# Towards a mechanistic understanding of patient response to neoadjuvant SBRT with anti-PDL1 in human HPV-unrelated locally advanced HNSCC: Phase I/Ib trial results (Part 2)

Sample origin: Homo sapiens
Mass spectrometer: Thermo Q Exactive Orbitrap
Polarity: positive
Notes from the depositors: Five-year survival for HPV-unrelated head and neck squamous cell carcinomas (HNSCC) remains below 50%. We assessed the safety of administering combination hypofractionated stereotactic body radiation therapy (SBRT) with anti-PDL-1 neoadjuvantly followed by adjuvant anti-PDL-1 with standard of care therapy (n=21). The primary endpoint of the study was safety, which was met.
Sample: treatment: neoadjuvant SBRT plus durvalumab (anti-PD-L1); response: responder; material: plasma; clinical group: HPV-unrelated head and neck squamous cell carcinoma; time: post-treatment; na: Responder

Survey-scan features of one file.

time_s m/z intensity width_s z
42 215.016 2.2e6 2 -
42 102.128 2.2e6 1 -
42 192.159 1.4e6 1 -
42 133.032 1.3e6 1 -
42 186.112 1.3e6 1 -
42 623.143 1.2e6 2 1
42 148.097 1.1e6 1 -
42 163.053 1.1e6 1 -
42 158.117 1.1e6 1 -
42 232.154 9.5e5 1 -
42 307.112 9.2e5 1 -
42 877.279 9.0e5 1 1
42 123.044 8.6e5 1 -
42 229.118 8.3e5 2 -
42 88.039 8.1e5 2 -
42 263.123 6.8e5 2 -
42 119.016 6.4e5 1 -
42 173.092 6.1e5 2 -
42 147.044 6.1e5 1 -
42 153.138 5.4e5 1 -
42 153.066 5.0e5 2 -
42 202.118 4.8e5 2 -
42 119.083 4.7e5 2 -
42 899.259 4.7e5 2 1
42 192.069 4.7e5 1 -
42 209.092 4.6e5 1 -
42 189.123 4.3e5 1 -
42 210.061 3.8e5 1 -
42 354.011 3.7e5 2 -
42 148.043 3.6e5 2 -
42 88.112 3.6e5 2 -
42 104.053 3.6e5 1 -
42 188.070 4.0e6 2 1
42 205.097 3.1e6 3 1
42 98.984 1.5e6 6 -
42 212.143 7.4e5 8 -
42 233.113 4.9e5 2 -
42 102.034 7.3e5 9 -
42 143.081 6.7e5 14 -
42 99.512 4.3e5 5 -
42 94.045 4.2e5 8 -
42 383.964 3.8e5 2 -
42 258.110 3.8e5 3 -
43 337.061 1.2e7 4 1
43 367.991 1.3e6 2 -
43 167.013 6.1e5 3 -
43 142.948 6.0e5 1 -
43 354.039 6.0e5 4 -
43 383.983 6.0e5 7 -
43 389.972 5.5e5 1 -
43 82.945 4.5e5 2 -
43 174.957 3.8e5 6 -
43 371.997 3.7e5 1 -
43 355.033 3.6e5 3 -
43 381.986 1.8e6 7 -
43 170.096 1.1e6 66 -
43 660.081 5.4e5 8 1
43 171.149 4.1e5 65 -
43 84.064 7.6e5 9 -
45 86.060 3.9e5 11 -
45 114.055 3.6e5 5 -
45 83.060 1.9e7 9 -
45 84.081 1.6e7 35 1
45 146.027 1.2e6 5 -
45 331.045 7.7e5 4 -
46 674.076 3.9e5 7 -
47 102.055 1.5e6 5 -
47 877.278 7.8e5 6 -
48 74.060 6.2e6 9 -
48 189.087 5.6e6 15 1
48 187.071 1.1e6 14 1
48 182.081 6.0e5 2 -
48 317.056 9.8e5 13 -
48 638.099 1.4e6 13 1
48 88.076 8.8e5 6 1
48 930.189 8.5e5 7 -
48 642.106 7.5e5 12 1
48 85.076 6.4e5 4 -
48 76.076 6.1e5 4 -
48 641.108 5.9e5 9 -
48 117.102 4.5e5 3 -
50 102.055 9.4e5 6 -
51 169.035 1.0e6 2 1
51 204.123 9.1e5 2 1
52 349.017 1.9e6 19 -
52 131.081 5.7e5 16 -
52 150.058 6.7e5 2 -
53 136.076 6.9e5 7 1
53 210.061 5.4e5 3 -
53 165.055 3.8e5 3 -
53 182.081 1.7e6 3 1
53 130.050 8.5e5 3 1
54 346.009 6.4e6 32 1
54 350.015 2.8e6 17 -
54 279.159 7.9e5 62 1
54 351.012 6.8e5 14 -
54 342.015 5.6e5 19 -
54 344.013 4.0e5 28 1
58 132.102 1.2e7 11 1
58 86.096 3.5e6 11 1
63 371.019 1.5e6 43 -
63 82.065 1.3e6 25 -
63 174.957 5.0e5 14 -
65 102.091 1.9e6 23 -
67 80.049 3.3e6 24 1
67 79.042 4.3e5 23 -
71 126.972 5.0e5 52 -
74 143.040 7.1e5 40 -
74 85.076 6.4e5 47 -
74 337.014 5.4e5 54 -
80 158.003 5.0e5 46 -
80 354.041 3.5e5 54 -
85 99.512 1.4e6 56 -
85 98.512 8.9e5 37 -
85 139.982 7.5e5 22 -
87 172.956 3.6e5 36 -
90 100.510 5.8e5 54 -
93 166.086 3.4e6 12 1
93 120.081 1.7e6 12 1
93 102.091 1.6e6 16 1
93 113.964 9.6e5 37 -
93 144.957 7.2e5 46 1
93 162.967 5.7e5 38 -
93 141.959 5.0e5 35 -
93 79.021 4.9e5 56 -
96 100.076 5.7e5 21 -
101 102.128 1.5e6 2 -
101 194.117 6.5e5 2 -
101 158.961 5.9e5 33 -
101 200.972 4.1e5 52 -
102 116.962 9.0e5 48 -
102 149.023 8.5e5 62 -
102 199.988 4.2e5 30 -
102 122.096 3.6e5 1 -
103 181.072 2.8e6 2 1
103 163.133 1.3e6 60 -
103 175.955 8.3e5 42 -
103 121.966 2.4e6 2 -
103 123.964 1.2e6 2 -
103 153.139 5.1e5 3 -
103 144.982 4.3e7 2 1
103 103.955 2.1e6 2 -
103 105.954 8.4e5 2 -
103 115.964 7.2e5 52 -
103 232.154 7.1e5 2 1
103 189.980 5.6e5 2 -
104 100.011 2.6e6 53 -
104 185.128 1.3e6 1 1
104 239.148 5.2e5 1 -
104 188.070 4.3e7 1 1
104 205.097 3.7e7 1 1
104 146.060 2.1e6 1 1
104 159.092 1.3e6 1 -
104 144.081 9.3e5 1 -
104 261.144 7.2e5 1 -
104 227.079 6.7e5 1 -
104 132.081 6.5e5 1 -
104 118.065 5.0e5 1 -
104 130.065 4.8e5 2 -
104 170.060 3.8e5 1 -
104 308.019 3.7e5 1 -
104 185.983 3.8e6 32 1
104 184.985 2.2e6 47 -
104 167.998 7.0e5 15 -
104 174.957 6.3e5 40 -
104 141.993 5.3e5 6 -
104 344.227 4.7e5 2 -
104 195.113 4.0e5 2 -
105 247.144 4.7e6 1 1
105 140.986 2.6e6 25 1
105 246.169 1.6e6 1 -
105 182.985 1.3e6 31 -
105 227.175 9.7e5 1 -
105 186.981 8.3e5 52 1
105 195.993 6.1e5 42 -
105 388.253 3.9e5 1 -
105 80.049 4.9e6 12 1
105 79.042 6.1e5 6 -
106 82.065 2.1e6 7 1
106 737.619 4.2e5 1 -
106 241.203 3.5e5 1 -
106 265.118 2.2e6 1 1
106 114.091 9.9e5 2 -
106 195.088 7.1e5 2 1
106 340.259 5.8e5 1 -
106 212.118 4.5e5 1 -
106 304.211 3.7e5 2 -
107 84.081 4.8e7 7 1
107 218.211 1.4e6 2 -
107 180.065 3.6e5 1 -
108 286.201 1.7e6 2 1
108 135.084 1.1e6 3 -
109 310.201 8.7e5 2 1
109 239.091 5.3e5 1 -
109 288.216 1.2e6 2 1
110 111.020 1.2e7 11 1
110 111.519 9.1e6 12 -
110 139.988 4.5e6 23 1
110 112.018 4.5e6 11 -
110 156.991 3.2e6 10 1
110 157.988 3.1e6 13 -
110 154.990 2.1e6 22 1
110 118.086 1.7e6 5 1
110 132.531 1.0e6 8 -
110 216.981 8.8e5 7 -
110 215.983 7.5e5 7 1
110 90.507 6.9e5 10 -
110 223.988 6.7e5 13 -
110 91.006 6.3e5 12 -
110 134.060 5.5e5 3 -
110 226.012 5.4e5 7 -
110 227.010 4.1e5 10 1
110 312.216 3.9e5 1 -
110 302.232 3.9e5 2 -
110 199.015 1.9e6 9 1
110 181.014 1.6e6 8 -
110 84.057 6.2e5 4 -
110 183.010 5.8e5 8 -
110 198.017 4.2e5 7 -
110 153.993 3.6e5 7 -
110 213.196 1.2e6 3 1
110 246.242 9.7e5 2 1
111 131.533 2.9e6 7 -
111 314.232 1.8e6 2 1
111 585.270 7.7e5 2 1
111 109.522 6.4e5 7 -
111 137.132 4.6e5 2 -
111 110.020 2.8e6 10 -
112 84.057 6.7e5 2 -
112 316.248 2.2e6 2 1
113 83.060 1.1e8 12 1
113 114.073 7.5e5 7 -
114 496.338 4.3e7 3 1
114 518.321 1.4e6 4 1
114 297.645 7.6e5 4 2
114 297.146 6.2e5 2 -
114 524.370 5.0e5 6 -
114 317.659 4.9e5 4 2
114 90.507 3.6e5 3 -
114 274.273 5.0e6 2 1
114 241.227 2.1e6 2 1
115 342.263 3.8e5 2 1
115 183.078 5.0e5 2 -
115 147.983 3.6e6 7 -
115 145.979 1.2e6 7 -
115 97.076 1.0e6 10 -
115 101.071 4.4e5 10 -
116 344.279 4.9e5 1 1
116 226.180 3.6e5 2 -
116 244.190 3.6e5 2 -
116 230.247 9.4e5 2 1
116 512.334 4.3e5 2 1
117 522.354 1.1e7 3 1
117 544.336 3.8e5 3 1
117 239.117 4.5e5 2 1
117 782.568 4.4e5 8 1
117 228.268 6.0e5 2 1
118 144.982 2.0e8 8 1
118 103.955 7.9e6 6 1
118 784.584 8.1e5 9 1
118 786.599 7.6e5 9 -
118 147.977 5.3e5 8 1
118 269.258 4.4e5 2 1
118 158.997 3.8e5 6 -
118 758.568 3.7e6 9 1
118 760.583 1.9e6 9 1
118 703.574 1.6e6 9 1
118 223.096 7.8e5 2 -
118 181.086 5.8e5 2 1
119 787.603 3.7e5 9 -
119 806.568 4.9e5 6 -
120 304.299 3.9e5 2 1
150 338.341 5.4e5 3 1
159 103.955 3.9e5 5 -
161 758.568 4.2e5 7 1
189 101.071 4.2e5 44 -
224 144.982 1.3e7 4 1
224 105.042 8.7e5 7 1
224 102.128 4.8e5 4 1
224 103.955 4.4e5 2 1
224 80.948 4.3e5 5 -
224 90.977 3.7e5 4 1
224 74.096 3.5e5 5 1
228 89.507 8.9e6 1 -
228 94.045 3.5e6 3 -
228 496.339 2.9e6 4 1
228 122.547 2.7e6 2 -
228 213.011 1.9e6 4 -
228 167.013 1.5e6 6 -
228 123.040 8.6e5 5 -
228 296.146 7.9e5 3 2
228 90.526 7.1e5 5 -
228 287.632 5.5e5 3 2
228 97.991 4.5e5 6 -
228 95.044 4.5e5 3 -
228 782.569 4.1e5 5 1
228 203.022 4.1e5 4 -
228 114.558 4.0e5 2 -
228 131.533 2.3e7 7 -
228 114.017 1.1e7 3 -
228 102.034 9.2e6 3 -
228 132.531 9.0e6 7 -
228 109.522 7.3e6 16 -
228 205.017 6.9e6 4 1
228 223.988 5.3e6 6 -
228 115.015 5.3e6 3 -
228 111.521 4.7e6 3 -
228 190.979 3.9e6 9 1
228 116.015 3.5e6 3 -
228 102.509 3.1e6 4 -
228 130.522 3.0e6 4 -
228 163.990 2.7e6 4 1
228 93.504 2.6e6 2 -
228 195.993 2.5e6 21 -
228 132.035 2.2e6 7 -
228 103.507 1.9e6 4 -
228 171.985 1.9e6 4 -
228 139.018 1.6e6 6 -
228 520.339 1.5e6 3 1
228 758.569 1.5e6 4 1
228 149.988 1.4e6 5 -
228 194.975 1.4e6 9 -
228 136.062 1.3e6 5 -
228 108.023 1.3e6 5 -
228 94.502 1.3e6 3 -
228 173.982 1.2e6 3 1
228 182.947 1.2e6 8 -
228 104.507 1.2e6 4 -
228 116.524 1.1e6 18 -
228 162.984 1.1e6 8 -
228 133.530 1.1e6 7 -
228 524.370 1.0e6 3 1
228 215.008 1.0e6 4 1
228 124.956 9.8e5 18 -
228 81.520 9.2e5 2 -
228 95.502 8.7e5 4 -
228 703.574 8.2e5 3 1
228 760.584 8.0e5 5 1
228 133.033 7.8e5 6 -
228 111.039 7.7e5 4 -
228 786.600 7.5e5 4 1
228 114.519 7.3e5 3 -
228 102.535 7.1e5 3 -
228 221.977 6.9e5 5 -
228 119.014 6.7e5 5 -
228 522.355 6.3e5 3 1
228 406.747 5.9e5 3 -
228 101.071 5.4e5 9 -
228 90.008 5.2e5 2 -
228 399.763 4.8e5 3 2
228 184.946 4.5e5 6 -
228 115.516 4.3e5 3 -
228 400.764 4.1e5 4 -
228 224.987 4.0e5 5 -
228 288.633 4.0e5 3 -
228 164.067 3.8e5 5 -
228 117.028 3.8e5 3 -
228 151.035 3.7e5 10 -
228 784.584 3.5e5 4 1
228 86.559 3.5e5 3 -
229 140.951 1.2e6 9 -
229 99.014 5.9e5 2 -
229 125.529 4.2e5 18 -
229 83.060 1.1e8 16 1
229 181.014 1.2e7 9 1
229 207.017 6.7e6 5 -
229 209.013 2.5e6 5 1
229 226.012 2.3e6 9 -
229 178.991 1.2e6 9 -
229 228.007 1.0e6 9 -
229 150.996 9.6e5 19 -
229 97.076 8.6e5 9 -
229 112.518 8.3e5 8 -
229 108.067 7.9e5 8 -
229 98.961 7.4e5 3 -
229 223.974 6.8e5 6 -
229 165.983 6.8e5 19 -
229 165.991 6.6e5 5 -
229 132.032 6.5e5 7 -
229 347.012 6.4e5 8 -
229 182.022 5.2e5 9 -
229 237.019 5.0e5 9 -
229 481.981 4.8e5 13 1
229 525.008 4.6e5 5 -
229 142.984 4.2e5 9 -
229 166.980 4.2e5 7 -
229 188.978 4.0e5 16 -
229 142.987 3.9e5 9 -
229 149.953 3.9e5 14 -
230 208.015 7.2e6 5 1
230 172.975 1.0e6 9 -
230 192.022 5.7e5 11 -
230 484.979 4.9e5 6 -
230 120.025 4.2e5 6 -
230 82.065 4.0e5 23 -
230 166.988 1.0e6 5 -
230 98.961 7.9e5 5 -
230 70.492 4.2e5 4 -
230 145.980 3.9e5 7 -
231 111.020 8.0e7 12 -
